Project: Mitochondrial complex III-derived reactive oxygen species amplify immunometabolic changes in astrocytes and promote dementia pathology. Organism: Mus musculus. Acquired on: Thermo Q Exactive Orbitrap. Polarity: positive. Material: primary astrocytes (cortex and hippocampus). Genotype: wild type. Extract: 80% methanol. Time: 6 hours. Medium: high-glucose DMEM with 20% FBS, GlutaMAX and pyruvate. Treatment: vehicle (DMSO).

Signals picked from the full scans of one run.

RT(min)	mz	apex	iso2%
6.73	147.112	1.9e5	-
6.73	311.135	1.2e5	-
6.73	308.097	8.5e4	-
6.73	375.115	7.8e4	-
6.73	370.109	6.6e4	-
6.73	119.073	5.6e4	-
6.73	104.061	5.2e4	-
6.73	727.744	5.1e4	-
6.73	723.270	4.9e4	-
6.73	172.075	4.6e4	-
6.73	618.214	4.6e4	-
6.73	533.175	4.3e4	-
6.73	892.320	4.3e4	-
6.73	600.202	4.3e4	-
6.73	731.604	4.1e4	-
6.73	241.104	4.0e4	-
6.75	166.097	1.7e5	-
6.75	245.149	1.2e5	-
6.75	194.084	9.1e4	-
6.75	266.087	6.9e4	-
6.75	415.152	6.6e4	-
6.75	104.057	6.1e4	-
6.75	622.185	5.7e4	-
6.75	451.111	5.6e4	-
6.75	399.717	5.3e4	-
6.75	182.081	5.2e4	-
6.75	149.071	5.1e4	-
6.75	120.088	4.5e4	-
6.75	914.302	4.5e4	-
6.75	418.140	4.3e4	-
6.75	519.107	4.3e4	-
6.75	79.054	4.3e4	-
6.75	307.113	4.0e4	-
6.75	127.050	3.9e4	-
6.77	76.076	3.9e5	-
6.77	397.110	4.3e4	-
6.79	590.463	8.8e4	-
6.79	166.064	5.7e4	-
6.79	317.098	5.0e4	-
6.81	148.097	2.5e5	-
6.81	165.043	1.1e5	-
6.81	339.079	6.7e4	-
6.81	693.258	6.4e4	-
6.81	72.068	5.4e4	-
6.81	111.079	4.7e4	-
6.81	155.117	4.0e4	-
6.83	484.228	3.6e5	12
6.83	506.211	1.4e5	-
6.83	528.192	7.3e4	-
6.83	85.028	5.2e4	-
6.83	423.134	5.2e4	-
6.83	158.096	5.2e4	-
6.83	495.212	5.2e4	-
6.83	401.152	5.0e4	-
6.83	251.036	4.6e4	-
6.83	125.027	4.1e4	-
6.85	118.122	2.5e5	-
6.85	133.099	2.4e5	-
6.85	234.022	1.3e5	-
6.85	160.097	1.1e5	-
6.85	215.139	6.6e4	-
6.85	293.046	6.5e4	-
6.85	554.216	5.5e4	-
6.85	169.096	5.3e4	-
6.85	659.274	4.7e4	-
6.87	379.170	3.4e5	-
6.87	382.158	1.6e5	-
6.87	193.045	1.1e5	-
6.87	478.221	6.6e4	-
6.87	462.228	6.4e4	-
6.87	116.107	5.8e4	-
6.87	768.387	5.3e4	-
6.87	532.235	4.9e4	-
6.87	234.072	4.1e4	-
6.89	360.176	2.9e5	14
6.89	455.221	1.3e5	-
6.89	153.090	1.0e5	-
6.89	164.070	1.0e5	-
6.89	461.227	8.7e4	-
6.89	734.401	7.4e4	-
6.89	346.072	4.6e4	-
6.89	140.001	4.3e4	-
6.91	450.244	4.8e5	15
6.91	205.120	2.4e5	-
6.91	305.095	1.3e5	-
6.91	444.236	1.2e5	-
6.91	145.049	1.1e5	-
6.91	367.705	9.5e4	-
6.91	625.289	8.0e4	-
6.91	494.208	7.2e4	-
6.91	132.987	7.2e4	-
6.91	812.609	4.8e4	-
6.93	226.104	2.8e5	-
6.93	472.227	1.8e5	-
6.93	455.722	1.5e5	-
6.93	85.028	1.5e5	-
6.93	445.235	1.4e5	-
6.93	117.113	1.2e5	-
6.93	158.165	8.3e4	-
6.93	399.704	6.8e4	-
6.93	102.091	6.7e4	-
6.93	191.048	6.6e4	-
6.93	127.123	5.0e4	-
6.93	736.402	4.8e4	-
6.93	181.162	4.8e4	-
6.93	741.405	4.8e4	-
6.93	381.168	4.5e4	-
6.95	277.150	2.1e5	-
6.95	236.124	1.9e5	-
6.95	350.712	1.7e5	-
6.95	516.260	1.4e5	-
6.95	190.107	1.1e5	-
6.95	383.142	6.6e4	-
6.95	378.135	6.0e4	-
6.95	95.044	5.8e4	-
6.95	532.259	4.9e4	-
6.95	216.089	4.7e4	-
6.97	438.242	4.3e5	-
6.97	348.173	4.0e5	18
6.97	427.244	2.4e5	-
6.97	427.745	2.3e5	-
6.97	439.229	2.2e5	-
6.97	591.305	1.9e5	-
6.97	700.418	1.9e5	49
6.97	382.711	1.7e5	-
6.97	382.210	1.5e5	-
6.97	204.107	1.3e5	-
6.97	515.768	9.0e4	-
6.97	569.323	7.8e4	-
6.97	514.767	7.1e4	-
6.97	305.678	6.9e4	-
6.97	787.601	5.9e4	-
6.97	518.239	5.8e4	-
6.97	426.192	5.2e4	-
6.99	134.027	3.9e5	-
6.99	214.092	3.3e5	-
6.99	438.228	3.2e5	-
6.99	176.065	2.4e5	-
6.99	118.081	2.4e5	-
6.99	205.120	2.0e5	-
6.99	460.223	1.9e5	-
6.99	202.118	1.5e5	-
6.99	520.232	1.4e5	-
6.99	592.306	1.2e5	-
6.99	285.165	9.6e4	-
6.99	232.102	9.5e4	-
6.99	629.344	9.1e4	-
6.99	321.201	8.3e4	-
6.99	361.697	6.6e4	-
6.99	784.580	6.1e4	-
6.99	75.031	5.4e4	-
6.99	429.156	4.8e4	-
7.01	498.250	9.9e4	-
7.01	107.089	8.1e4	-
7.01	427.177	7.2e4	-
7.01	273.129	4.7e4	-
7.01	518.258	4.6e4	-
7.03	132.123	5.6e4	-
7.03	296.095	5.6e4	-
7.03	258.093	4.5e4	-
7.05	118.081	4.6e5	-
7.05	118.079	1.3e5	-
7.05	132.090	1.2e5	-
7.05	259.190	4.6e4	-
7.05	252.048	4.3e4	-
7.05	338.122	4.2e4	-
7.07	223.165	1.4e5	-
7.07	118.076	8.0e4	-
7.07	460.238	5.5e4	-
7.09	165.044	1.4e5	-
7.09	118.094	9.9e4	-
7.09	192.102	6.8e4	-
7.09	128.107	6.6e4	-
7.09	176.146	6.5e4	-
7.09	200.076	5.9e4	-
7.09	176.130	4.9e4	-
7.11	156.042	3.1e5	-
7.11	278.102	1.3e5	-
7.11	241.103	1.3e5	-
7.11	177.137	1.2e5	-
7.11	165.041	5.5e4	-
7.11	224.042	5.1e4	-
7.11	293.046	4.6e4	-
7.11	237.075	4.3e4	-
7.11	319.079	4.1e4	-
7.11	257.146	3.9e4	-
7.13	209.092	2.8e5	-
7.13	235.165	2.6e5	-
7.13	283.113	2.3e5	-
7.13	167.055	2.1e5	-
7.13	247.003	1.4e5	-
7.13	324.090	1.1e5	-
7.13	479.120	9.9e4	-
7.13	184.097	8.7e4	-
7.13	457.151	6.3e4	-
7.13	348.038	6.1e4	-
7.13	207.028	6.0e4	-
7.13	329.005	5.3e4	-
7.13	455.171	5.2e4	-
7.13	199.041	4.8e4	-
